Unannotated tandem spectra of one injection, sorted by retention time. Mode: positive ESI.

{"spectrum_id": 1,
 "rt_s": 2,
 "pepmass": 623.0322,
 "Mz": [623.0304,559.0229,558.0167,541.0083,540.0057,478.9825,477.9882,475.9951,457.9806,455.9894,416.9607,415.9716,413.9778,395.9651,393.9698,391.9712,373.9624,353.9527,352.9443,351.9602,349.9699,333.9477,331.9527,329.9567,309.9543,291.9373,290.9286,289.9434,287.9472,274.9336,269.9326,247.9369,125.9950],
 "rel_int": [0.919,0.052,0.339,0.120,1.000,0.048,0.421,0.215,0.061,0.219,0.036,0.179,0.154,0.047,0.258,0.034,0.047,0.056,0.034,0.094,0.039,0.042,0.131,0.049,0.041,0.038,0.062,0.065,0.044,0.034,0.042,0.036,0.047]}

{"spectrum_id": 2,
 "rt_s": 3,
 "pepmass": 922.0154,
 "Mz": [922.0130,709.4279,677.9709,644.0261,643.9777,301.1448,166.0532],
 "rel_int": [1.000,0.046,0.041,0.038,0.043,0.041,0.038]}

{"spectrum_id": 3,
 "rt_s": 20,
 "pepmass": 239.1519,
 "Mz": [207.0754,196.1020,195.1586,195.1145,179.1112,178.1329,178.0967,176.0765,169.0932,165.1031,161.1139,161.0858,157.0601,151.1272,149.1025,147.0726,146.0627,144.1080,138.0564,137.1146,136.1147,132.0492,130.0380,128.0475,124.0418,123.0622,121.0229,120.0811,116.0732,113.0389,112.0887,111.1070,111.0664,108.0826,107.0666,104.1107],
 "rel_int": [0.062,0.055,0.163,0.088,0.053,0.157,0.085,0.064,0.068,0.073,0.110,0.068,0.059,0.069,0.065,0.145,0.698,0.059,0.160,0.121,1.000,0.068,0.085,0.106,0.081,0.056,0.056,0.057,0.054,0.066,0.074,0.053,0.066,0.152,0.060,0.083]}

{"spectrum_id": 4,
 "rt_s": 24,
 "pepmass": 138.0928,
 "Mz": [136.0442,122.0702,121.0680,120.0468,120.0268,119.0613,119.0388,110.0396,106.0450,104.0648,103.0578,103.0128,102.0458,95.0674],
 "rel_int": [0.045,0.073,0.534,0.378,0.065,0.065,0.395,0.454,0.043,0.091,1.000,0.050,0.082,0.076]}

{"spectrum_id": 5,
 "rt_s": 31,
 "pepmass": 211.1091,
 "Mz": [211.1078,209.1288,196.1429,195.1145,181.1398,170.1442,167.0903,164.1197,163.1325,154.0800,153.1122,152.1006,152.0820,151.0737,150.1151,150.0882,150.0556,149.1070,146.0635,142.0699,140.0888,137.0567,136.0996,125.0752,124.0423,123.0933,122.0351,121.0768,121.0329,121.0136,120.0499,114.0610,112.0829,111.0560,103.0583,98.0635],
 "rel_int": [0.459,1.000,0.100,0.060,0.053,0.045,0.055,0.135,0.045,0.069,0.039,0.095,0.043,0.098,0.111,0.049,0.057,0.123,0.053,0.042,0.084,0.069,0.056,0.152,0.040,0.189,0.051,0.125,0.066,0.040,0.039,0.317,0.041,0.046,0.064,0.089]}

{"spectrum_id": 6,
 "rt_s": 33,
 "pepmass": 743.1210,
 "Mz": [686.1028,624.0587,623.0278,622.0283,621.9062,621.8536,613.9661,539.9982,521.0403,481.1014,477.9983,477.9725,463.2403,457.1822,449.1019,350.1616,350.0045,316.0403,314.0974,313.1066,250.2081,250.0337,245.1326,229.0612,201.1252,166.0507,159.0270,144.0623,122.0999,122.0607,105.0737],
 "rel_int": [0.023,0.036,0.120,1.000,0.054,0.032,0.019,0.033,0.018,0.019,0.025,0.019,0.022,0.020,0.019,0.018,0.022,0.031,0.018,0.019,0.022,0.020,0.020,0.024,0.019,0.020,0.019,0.027,0.109,0.021,0.238]}

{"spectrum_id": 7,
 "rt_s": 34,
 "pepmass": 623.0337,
 "Mz": [623.0323,559.0140,558.0155,542.0179,541.0113,540.0054,478.9879,477.9873,475.9928,457.9827,455.9857,415.9688,413.9743,395.9633,393.9692,373.9665,353.9532,352.9418,351.9579,349.9622,333.9479,331.9518,329.9556,311.9493,309.9506,292.9202,291.9350,290.9264,289.9437,287.9442,269.9370,245.9352,125.9936],
 "rel_int": [0.898,0.043,0.358,0.032,0.132,1.000,0.062,0.384,0.217,0.075,0.203,0.145,0.170,0.044,0.208,0.043,0.049,0.034,0.092,0.040,0.061,0.132,0.052,0.045,0.038,0.033,0.060,0.048,0.090,0.042,0.037,0.038,0.044]}

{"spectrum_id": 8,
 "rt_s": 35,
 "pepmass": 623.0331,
 "Mz": [623.0316,559.0137,558.0192,541.0099,540.0048,478.9960,477.9879,475.9927,457.9813,455.9855,415.9755,413.9737,395.9665,393.9686,391.9720,373.9585,353.9553,352.9431,351.9607,333.9487,331.9500,329.9586,290.9307,289.9424,287.9456,269.9346,267.9428,125.9938],
 "rel_int": [0.885,0.033,0.300,0.124,1.000,0.043,0.378,0.242,0.040,0.186,0.140,0.149,0.060,0.219,0.037,0.038,0.051,0.044,0.092,0.035,0.130,0.055,0.065,0.085,0.050,0.041,0.033,0.034]}

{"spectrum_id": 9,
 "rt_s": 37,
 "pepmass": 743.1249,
 "Mz": [624.0450,623.9402,623.0309,622.0275,621.8879,576.1340,558.0072,542.0101,541.0115,540.0099,478.0001,436.0872,397.1336,356.2631,351.9397,344.1617,333.9606,309.1137,269.9151,262.1198,250.9206,212.9282,208.1730,187.1093,124.0829,124.0628,123.1049,122.0990,122.0778,121.0392,107.0694,106.0706,105.0739,103.0521],
 "rel_int": [0.020,0.016,0.147,1.000,0.056,0.013,0.017,0.017,0.021,0.078,0.021,0.017,0.018,0.015,0.015,0.012,0.016,0.015,0.013,0.013,0.012,0.014,0.012,0.014,0.013,0.013,0.021,0.134,0.028,0.013,0.015,0.019,0.338,0.018]}

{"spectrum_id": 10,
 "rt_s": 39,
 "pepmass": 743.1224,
 "Mz": [624.0187,623.0327,622.9826,622.0302,621.8715,621.8026,558.0157,540.0001,507.4611,477.9864,477.9488,475.9996,413.0778,360.1307,287.1533,263.1323,185.9599,164.0294,159.0342,124.0945,123.0997,122.0996,105.0730],
 "rel_int": [0.032,0.170,0.048,1.000,0.023,0.022,0.026,0.040,0.012,0.035,0.015,0.013,0.011,0.011,0.010,0.010,0.012,0.011,0.010,0.015,0.013,0.108,0.260]}

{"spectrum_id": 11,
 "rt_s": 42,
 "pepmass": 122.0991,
 "Mz": [106.0762,105.0741,104.0632,103.0571,102.0471],
 "rel_int": [0.154,1.000,0.133,0.457,0.029]}

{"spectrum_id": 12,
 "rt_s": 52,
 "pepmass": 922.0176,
 "Mz": [922.0180,678.9765,529.5663,457.1338,188.0798],
 "rel_int": [1.000,0.056,0.049,0.056,0.051]}

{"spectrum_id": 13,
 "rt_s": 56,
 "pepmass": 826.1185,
 "Mz": [706.9741,627.1012,624.0327,623.0297,622.9064,622.0302,621.8209,558.0040,540.0127,477.9783,469.0627,456.0020,365.0201,354.9347,227.0715,207.1051,206.0900,205.0977,189.0711,189.0031,188.0722,159.0955,147.0658,146.0607,144.0686,132.0857],
 "rel_int": [0.011,0.013,0.032,0.150,0.014,1.000,0.027,0.016,0.016,0.013,0.010,0.012,0.014,0.011,0.020,0.012,0.019,0.144,0.080,0.013,0.473,0.014,0.017,0.050,0.013,0.011]}

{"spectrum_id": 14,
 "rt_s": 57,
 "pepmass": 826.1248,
 "Mz": [624.0359,623.9860,623.0325,622.1686,622.0306,621.8837,621.8026,613.1444,557.9767,540.9872,540.0110,539.9525,475.9846,463.5593,380.0075,225.0531,206.0972,205.0966,189.0719,188.0712,186.0773,170.0558,159.0939,146.0635,132.0854],
 "rel_int": [0.041,0.020,0.134,0.010,1.000,0.028,0.019,0.012,0.010,0.013,0.015,0.010,0.010,0.011,0.010,0.010,0.019,0.128,0.058,0.463,0.011,0.019,0.017,0.080,0.011]}

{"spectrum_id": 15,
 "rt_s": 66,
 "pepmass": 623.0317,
 "Mz": [623.0318,559.0244,558.0178,541.0076,540.0048,478.9846,477.9895,475.9934,457.9808,455.9885,416.9657,415.9711,413.9770,395.9646,393.9705,391.9764,373.9640,353.9545,351.9590,333.9459,331.9529,329.9597,311.9483,291.9396,290.9300,289.9447,287.9490,269.9367,204.9717,125.9950],
 "rel_int": [0.900,0.037,0.340,0.126,1.000,0.041,0.400,0.217,0.067,0.203,0.044,0.134,0.175,0.041,0.218,0.039,0.049,0.045,0.086,0.038,0.133,0.040,0.037,0.039,0.061,0.093,0.037,0.036,0.035,0.039]}

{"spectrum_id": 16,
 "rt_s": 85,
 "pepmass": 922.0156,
 "Mz": [922.0138,697.2702,437.1117,275.0336,248.0738,195.1638],
 "rel_int": [1.000,0.047,0.044,0.054,0.066,0.045]}

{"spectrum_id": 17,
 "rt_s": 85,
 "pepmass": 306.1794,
 "Mz": [290.1103,263.2002,263.1340,262.1915,262.1200,258.0078,245.1331,244.1752,232.0821,230.0850,220.0922,216.1469,190.1465,186.0999,186.0445,181.0943,176.1398,173.1032,169.0938,159.0962,158.0624,152.0461,122.0571,113.0634,112.1196,107.0502],
 "rel_int": [0.055,0.084,0.048,1.000,0.061,0.047,0.278,0.083,0.064,0.073,0.056,0.051,0.065,0.067,0.061,0.053,0.049,0.046,0.045,0.080,0.050,0.063,0.067,0.051,0.050,0.076]}

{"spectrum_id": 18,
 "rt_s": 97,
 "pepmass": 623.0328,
 "Mz": [623.0322,559.0153,558.0159,541.0082,540.0066,478.9862,477.9880,475.9955,457.9875,455.9879,416.9652,415.9713,413.9760,395.9683,393.9698,373.9622,353.9502,352.9461,351.9604,333.9489,331.9557,329.9567,311.9488,291.9402,290.9295,289.9422,287.9438,248.9826,204.9762,125.9943],
 "rel_int": [0.936,0.046,0.345,0.119,1.000,0.056,0.411,0.224,0.073,0.209,0.037,0.148,0.156,0.044,0.242,0.047,0.056,0.035,0.103,0.046,0.141,0.035,0.043,0.047,0.038,0.092,0.046,0.037,0.036,0.054]}

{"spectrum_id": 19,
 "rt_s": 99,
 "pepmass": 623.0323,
 "Mz": [623.0327,559.0210,558.0167,541.0076,540.0064,478.9892,477.9875,475.9929,457.9797,455.9844,415.9710,413.9764,411.9754,395.9650,393.9678,373.9581,353.9547,352.9388,351.9559,333.9509,331.9524,291.9405,290.9280,289.9426,287.9508,269.9385,204.9742],
 "rel_int": [0.940,0.041,0.353,0.109,1.000,0.042,0.353,0.202,0.052,0.184,0.140,0.151,0.036,0.033,0.215,0.051,0.059,0.033,0.088,0.036,0.113,0.052,0.036,0.071,0.041,0.047,0.037]}

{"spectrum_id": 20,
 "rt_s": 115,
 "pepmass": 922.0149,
 "Mz": [922.0127,677.9308,639.4822,285.1698,244.1157],
 "rel_int": [1.000,0.043,0.042,0.043,0.042]}

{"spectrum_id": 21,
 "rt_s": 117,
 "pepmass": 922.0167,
 "Mz": [922.0199,834.5861,303.0142,155.0428],
 "rel_int": [1.000,0.042,0.039,0.049]}

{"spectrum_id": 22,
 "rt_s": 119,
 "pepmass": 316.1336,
 "Mz": [316.1317,289.1463,288.1273,284.1630,273.1158,272.1679,270.1398,269.1302,259.0624,256.1076,235.0541,226.0993,225.1083,197.0936,195.1364,185.1004,170.0614,158.0965,151.1223,140.1114,131.0844,130.0645,129.0813,99.0985],
 "rel_int": [1.000,0.034,0.046,0.031,0.074,0.030,0.035,0.037,0.036,0.035,0.030,0.033,0.031,0.031,0.054,0.042,0.055,0.040,0.041,0.032,0.031,0.043,0.035,0.033]}

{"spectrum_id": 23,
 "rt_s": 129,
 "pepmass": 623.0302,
 "Mz": [623.0310,559.0193,558.0164,541.0072,540.0067,493.9968,478.9770,477.9890,475.9916,457.9813,455.9861,415.9716,413.9763,411.9816,395.9707,393.9699,391.9755,373.9609,353.9505,352.9471,351.9592,331.9540,329.9590,311.9471,309.9493,291.9362,290.9277,289.9402,287.9435,269.9370,247.9337,204.9735,125.9962],
 "rel_int": [0.956,0.040,0.347,0.132,1.000,0.033,0.056,0.425,0.248,0.077,0.237,0.120,0.149,0.052,0.060,0.259,0.034,0.051,0.054,0.047,0.078,0.148,0.052,0.038,0.033,0.051,0.043,0.060,0.059,0.055,0.045,0.034,0.038]}

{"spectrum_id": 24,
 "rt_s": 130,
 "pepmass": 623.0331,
 "Mz": [623.0309,559.0228,558.0159,541.0092,540.0067,478.9852,477.9890,475.9940,457.9835,455.9871,415.9705,413.9775,395.9658,393.9696,391.9724,373.9578,353.9499,352.9420,351.9583,349.9643,333.9510,331.9548,329.9573,290.9235,289.9424,287.9470,269.9394,267.9426,245.9389,125.9942],
 "rel_int": [0.964,0.038,0.319,0.135,1.000,0.041,0.362,0.244,0.073,0.229,0.152,0.192,0.055,0.239,0.036,0.034,0.044,0.035,0.109,0.043,0.038,0.128,0.048,0.043,0.094,0.076,0.048,0.033,0.032,0.043]}

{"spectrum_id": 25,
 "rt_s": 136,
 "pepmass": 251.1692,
 "Mz": [239.0893,219.0081,210.1273,208.1128,207.0968,207.0736,206.0813,205.1293,193.1376,193.0898,191.0724,182.0925,181.0961,180.0834,170.0571,168.1020,168.0787,167.0263,165.0656,162.1037,151.1279,149.0948,136.0609,121.0704,121.0558,116.0063,97.0722],
 "rel_int": [0.142,0.120,0.747,1.000,0.156,0.172,0.195,0.136,0.154,0.624,0.124,0.206,0.360,0.294,0.136,0.125,0.355,0.125,0.120,0.308,0.249,0.122,0.237,0.245,0.226,0.124,0.143]}

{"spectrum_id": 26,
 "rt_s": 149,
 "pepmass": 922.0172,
 "Mz": [922.0145,790.0110,756.1145,748.5947,640.3796,446.2567,413.1995,342.1126,329.0183,322.9548,303.0645,301.0741,266.1737],
 "rel_int": [1.000,0.037,0.035,0.045,0.043,0.049,0.043,0.042,0.039,0.036,0.049,0.391,0.036]}

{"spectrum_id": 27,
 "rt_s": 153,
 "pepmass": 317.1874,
 "Mz": [315.1470,299.1157,284.1204,281.0931,272.0505,256.0924,255.1462,247.1265,246.0777,245.0717,242.1236,242.0831,227.0865,225.0678,220.0789,213.1225,211.0964,206.1286,206.0935,188.0665,186.0956,184.1044,179.0824,168.0868,165.1118,164.0098,162.0937,160.0722,151.0878,138.0632,136.1192,131.0856,126.0618,121.0710,119.0955,105.0718],
 "rel_int": [0.677,0.584,0.412,0.525,0.357,0.450,1.000,0.450,0.546,0.757,0.446,0.483,0.639,0.420,0.475,0.639,0.399,0.529,0.357,0.412,0.609,0.382,0.462,0.387,0.370,0.387,0.420,0.546,0.429,0.407,0.357,0.412,0.513,0.693,0.370,0.886]}

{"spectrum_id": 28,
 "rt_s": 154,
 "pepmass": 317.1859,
 "Mz": [317.1839,315.1728,298.1600,287.1899,283.0568,281.1927,280.1180,277.0931,267.0581,258.1520,258.1229,256.1519,255.1533,245.1106,245.0643,241.1236,227.1546,214.1228,213.1247,212.1653,212.1124,210.1026,209.0918,200.1099,197.0986,196.1435,196.0757,194.0484,186.0962,153.0809,144.0948,139.0944,126.0841,121.0311,106.0763,105.0739],
 "rel_int": [1.000,0.053,0.025,0.023,0.023,0.033,0.034,0.023,0.027,0.023,0.024,0.023,0.171,0.042,0.035,0.028,0.090,0.041,0.078,0.030,0.026,0.025,0.027,0.038,0.026,0.023,0.034,0.023,0.026,0.028,0.025,0.030,0.042,0.033,0.026,0.082]}

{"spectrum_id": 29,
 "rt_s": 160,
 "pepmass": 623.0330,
 "Mz": [623.0330,559.0218,558.0158,541.0084,540.0053,478.9832,477.9872,475.9937,457.9805,455.9862,416.9549,415.9726,414.9663,413.9771,395.9690,393.9689,391.9736,373.9671,353.9591,351.9565,349.9592,333.9492,331.9535,329.9557,311.9448,291.9365,290.9260,289.9415,287.9493,269.9430,267.9368,247.9370,245.9423,125.9934],
 "rel_int": [0.888,0.033,0.328,0.130,1.000,0.045,0.377,0.237,0.064,0.193,0.036,0.144,0.032,0.160,0.040,0.235,0.033,0.052,0.042,0.090,0.049,0.039,0.116,0.059,0.035,0.058,0.034,0.092,0.050,0.040,0.048,0.035,0.042,0.035]}

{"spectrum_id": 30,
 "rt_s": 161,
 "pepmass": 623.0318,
 "Mz": [623.0320,559.0233,558.0148,541.0074,540.0066,496.0016,478.9842,477.9883,476.9922,475.9917,457.9824,455.9884,416.9587,415.9725,413.9761,411.9823,395.9638,393.9668,373.9676,371.9674,353.9485,351.9590,333.9478,331.9513,329.9592,311.9479,291.9367,290.9303,289.9419,287.9471,274.9307,269.9382,248.9812,204.9738,125.9926],
 "rel_int": [0.927,0.038,0.326,0.132,1.000,0.032,0.049,0.406,0.043,0.207,0.061,0.203,0.032,0.159,0.184,0.033,0.045,0.217,0.063,0.032,0.044,0.097,0.051,0.126,0.055,0.036,0.056,0.046,0.078,0.061,0.035,0.046,0.051,0.033,0.041]}

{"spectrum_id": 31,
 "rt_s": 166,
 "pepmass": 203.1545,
 "Mz": [203.1538,201.1394,201.1063,200.0987,199.0844,191.1151,191.0441,190.1270,190.0745,188.1354,187.1360,180.1355,174.1031,172.0979,171.0927,168.0777,164.1528,163.1358,160.0916,160.0687,158.0793,158.0679,137.1152,136.0230,135.0954,134.0580,133.0566,120.0432,118.0725,117.0660,107.0440,106.0770,105.0741,103.0598,95.0617],
 "rel_int": [1.000,0.215,0.140,0.049,0.049,0.066,0.054,0.051,0.049,0.054,0.066,0.066,0.049,0.119,0.226,0.080,0.058,0.098,0.072,0.095,0.092,0.075,0.086,0.055,0.057,0.068,0.067,0.052,0.060,0.060,0.078,0.131,0.443,0.153,0.057]}

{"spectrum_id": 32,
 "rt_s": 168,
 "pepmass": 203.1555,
 "Mz": [203.1560,201.1416,201.0986,201.0627,193.0477,190.1397,189.1362,188.1335,187.1432,186.1340,185.0623,177.1495,175.1244,174.1173,173.0652,171.0901,163.1331,162.0790,161.0867,160.1256,160.0708,159.0971,159.0770,158.0843,156.0847,150.0560,149.1164,120.0792,119.0554,117.0593,112.1058,111.0904,106.0749,105.0737,103.0597,96.0673],
 "rel_int": [1.000,0.077,0.050,0.040,0.025,0.028,0.024,0.032,0.035,0.040,0.026,0.027,0.027,0.034,0.031,0.045,0.026,0.031,0.028,0.026,0.024,0.038,0.037,0.077,0.027,0.027,0.032,0.027,0.026,0.066,0.045,0.034,0.143,0.603,0.041,0.027]}

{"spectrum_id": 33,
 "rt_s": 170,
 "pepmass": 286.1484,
 "Mz": [284.1663,273.1738,269.1155,256.1030,256.0627,252.1805,249.1894,243.1533,241.1303,232.1082,229.0863,228.1124,227.0926,213.0974,186.0589,181.1000,180.0369,169.0793,166.1396,160.0875,158.0647,156.0911,153.1064,146.0683,144.1032,138.0352,137.1139,137.0482,132.0449,131.0523,130.0647,122.0665,121.0673,107.0517,104.0665,103.0569],
 "rel_int": [0.104,0.078,0.100,0.369,0.089,0.070,0.064,0.155,0.067,0.264,0.067,0.174,0.086,0.102,0.086,0.088,0.071,0.066,0.068,0.067,0.210,0.074,0.076,0.093,0.088,0.065,0.068,1.000,0.068,0.176,0.064,0.093,0.482,0.184,0.091,0.470]}

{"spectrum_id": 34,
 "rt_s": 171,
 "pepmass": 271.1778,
 "Mz": [271.1775,269.1504,257.1098,255.1501,253.1420,252.1521,243.1197,227.1200,225.1566,217.1316,211.1441,207.0892,201.1374,190.0947,184.1133,183.0997,173.0534,172.1083,172.0866,171.1221,170.0940,165.1098,162.1188,152.1283,151.1267,151.0913,147.0801,142.0851,135.0934,123.0980,121.1082,121.0678,110.0601,107.0922,107.0501,103.0588],
 "rel_int": [0.938,0.075,0.080,0.083,0.085,0.091,0.080,0.080,0.134,0.085,0.169,0.080,0.148,0.098,0.090,0.093,0.089,0.112,0.086,0.080,0.084,0.074,0.084,0.257,1.000,0.102,0.075,0.074,0.098,0.098,0.077,0.470,0.075,0.088,0.073,0.122]}

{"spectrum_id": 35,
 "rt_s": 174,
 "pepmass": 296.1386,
 "Mz": [296.1387,281.1935,279.1637,278.1501,278.1093,265.0939,264.1181,248.1684,232.1266,230.1244,222.0857,207.1060,205.0817,191.0665,190.1259,190.0611,180.0867,179.1089,178.1073,177.1034,173.0694,171.0786,167.0806,162.0787,161.0782,161.0623,148.0874,146.0551,145.0808,123.1164,121.0684,121.0276,120.0458,119.0747,118.0679,105.0702],
 "rel_int": [0.304,0.084,0.105,0.084,0.073,0.091,0.091,0.070,0.079,0.081,0.093,0.125,0.245,0.125,0.097,1.000,0.070,0.130,0.130,0.581,0.080,0.094,0.103,0.079,0.107,0.079,0.075,0.085,0.506,0.087,0.081,0.071,0.175,0.072,0.659,0.070]}

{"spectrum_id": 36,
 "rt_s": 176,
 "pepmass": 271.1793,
 "Mz": [271.1792,269.1637,269.1288,256.1401,253.0951,252.1568,243.1132,240.1764,240.1320,239.1560,232.1577,227.1172,225.1574,212.0841,207.1417,202.0905,196.0746,189.1265,189.1104,181.1047,170.0982,160.0688,159.0763,152.1314,152.0937,151.1248,150.1311,139.1194,137.1068,134.0994,123.0752,122.0736,121.0674,109.1065,107.0529,103.0574],
 "rel_int": [1.000,0.048,0.017,0.017,0.015,0.016,0.019,0.016,0.016,0.024,0.018,0.020,0.026,0.014,0.016,0.021,0.020,0.018,0.015,0.017,0.022,0.017,0.014,0.104,0.019,0.920,0.017,0.022,0.034,0.019,0.019,0.046,0.375,0.015,0.020,0.079]}

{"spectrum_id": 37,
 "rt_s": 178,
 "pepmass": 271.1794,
 "Mz": [271.1798,269.1876,269.1638,253.1890,252.1177,241.1745,240.1718,238.1531,230.1103,225.1573,224.0856,207.1003,205.0821,202.1061,186.0819,183.1536,183.0783,180.1366,171.1036,171.0760,170.1018,167.0873,156.0793,152.1279,151.1249,151.0845,145.1019,139.0398,137.0533,132.0878,122.0722,121.0678,107.0802,103.0586,102.0920,95.0646],
 "rel_int": [1.000,0.036,0.044,0.020,0.023,0.021,0.038,0.028,0.020,0.025,0.021,0.020,0.018,0.036,0.018,0.020,0.018,0.021,0.026,0.022,0.029,0.019,0.020,0.078,0.585,0.022,0.018,0.018,0.030,0.018,0.045,0.280,0.019,0.064,0.019,0.018]}

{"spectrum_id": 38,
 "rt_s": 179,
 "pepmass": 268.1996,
 "Mz": [266.2018,253.1940,251.1808,239.1875,225.1569,225.1154,223.1859,223.1213,222.1576,222.1085,222.0677,221.1637,221.1062,209.1200,208.1544,208.0781,207.1470,202.1033,200.0807,181.0975,180.0830,176.1053,170.0937,164.0547,161.0868,160.0975,152.0779,151.1268,147.0963,144.0521,138.0545,130.0663,123.1001,121.0690,110.0749,105.0721],
 "rel_int": [0.146,0.194,0.199,0.129,0.261,0.290,0.176,0.131,0.136,0.195,0.195,0.155,0.166,0.155,0.136,0.128,0.153,0.137,0.154,0.132,0.155,0.128,0.358,0.138,0.147,0.185,0.140,1.000,0.176,0.144,0.150,0.136,0.146,0.303,0.189,0.326]}

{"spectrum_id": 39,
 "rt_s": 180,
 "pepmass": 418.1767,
 "Mz": [416.2037,398.1377,388.2104,332.2069,331.1983,330.1956,328.1225,325.1241,314.1742,313.1670,297.1024,287.1357,285.1733,271.1237,270.1302,270.1079,264.0869,258.1192,257.1035,256.0961,248.1262,247.1234,239.1039,230.1087,210.1265,203.0611,185.0723,184.0849,181.1005,168.0719,163.0702,153.0682,146.0591,138.1317,120.0828,114.0596],
 "rel_int": [0.140,0.072,0.084,0.106,0.314,1.000,0.081,0.092,0.106,0.188,0.076,0.099,0.073,0.192,0.111,0.084,0.088,0.078,0.106,0.085,0.084,0.287,0.082,0.098,0.086,0.082,0.069,0.087,0.076,0.122,0.071,0.071,0.081,0.091,0.075,0.074]}

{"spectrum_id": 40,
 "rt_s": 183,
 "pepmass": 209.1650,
 "Mz": [209.1675,207.1857,207.0945,198.1282,190.0309,183.0958,182.1009,181.0608,179.0014,177.0682,176.1280,168.0794,167.1575,167.0789,154.0785,151.1353,151.1046,150.1288,150.0574,149.1114,148.1144,146.0637,141.0732,140.1014,137.0972,137.0768,136.0779,134.0650,132.0472,124.0810,122.0875,121.0672,120.0825,119.0899,108.0617,107.0544],
 "rel_int": [0.472,0.273,0.170,0.148,0.131,0.372,0.294,0.128,0.125,0.131,0.168,0.140,0.229,0.221,0.126,0.159,0.135,1.000,0.118,0.192,0.143,0.137,0.164,0.132,0.173,0.134,0.446,0.170,0.139,0.139,0.156,0.230,0.145,0.193,0.230,0.188]}

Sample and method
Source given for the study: animalia
MS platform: maXis
Preparation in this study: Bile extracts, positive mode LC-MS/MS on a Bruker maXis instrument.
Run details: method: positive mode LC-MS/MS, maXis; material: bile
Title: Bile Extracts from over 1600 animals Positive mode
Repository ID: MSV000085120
